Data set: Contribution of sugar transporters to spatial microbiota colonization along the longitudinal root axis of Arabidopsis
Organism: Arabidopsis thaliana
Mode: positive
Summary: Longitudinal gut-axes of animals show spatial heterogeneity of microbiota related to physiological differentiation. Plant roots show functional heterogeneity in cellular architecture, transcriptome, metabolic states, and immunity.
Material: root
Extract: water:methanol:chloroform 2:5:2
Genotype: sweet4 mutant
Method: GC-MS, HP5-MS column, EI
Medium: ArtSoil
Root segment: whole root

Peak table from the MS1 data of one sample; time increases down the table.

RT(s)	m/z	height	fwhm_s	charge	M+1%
402	84.0	3.5e3	2	-	-
402	113.0	2.8e3	2	-	-
402	204.0	3.3e3	2	-	-
407	155.0	2.9e3	1	-	-
408	143.0	6.3e3	3	-	-
408	117.0	5.7e3	6	-	-
408	160.0	3.6e3	2	1	18
409	142.0	6.5e3	2	-	-
412	225.0	7.8e3	1	1	23
412	240.0	7.6e3	1	1	16
412	155.0	7.1e3	2	-	-
412	332.0	5.0e3	1	1	34
412	221.0	4.5e3	1	1	21
412	278.1	4.0e3	2	1	28
412	103.0	1.4e4	2	-	-
412	176.1	6.0e3	1	-	-
412	104.0	4.7e3	2	-	-
412	86.0	4.4e3	2	-	-
412	205.1	4.2e3	2	-	-
412	204.0	1.1e4	1	-	-
412	105.0	5.5e3	2	-	-
412	87.1	1.9e4	2	-	-
412	122.1	1.1e4	1	-	-
412	81.0	1.0e4	2	-	-
412	67.0	8.8e3	1	-	-
412	123.1	7.6e3	1	-	-
412	112.0	4.8e3	1	-	-
412	111.1	4.4e3	2	-	-
412	68.1	4.4e3	2	-	-
412	121.0	3.9e3	1	-	-
412	101.1	3.9e3	2	-	-
412	109.0	2.9e3	2	-	-
413	139.1	1.5e4	1	1	17
413	82.1	1.5e4	1	-	-
413	126.1	1.4e4	2	-	-
413	96.1	1.2e4	1	-	-
413	124.1	1.1e4	1	1	13
413	138.1	8.4e3	1	-	-
413	95.0	7.7e3	2	-	-
413	80.1	6.8e3	2	-	-
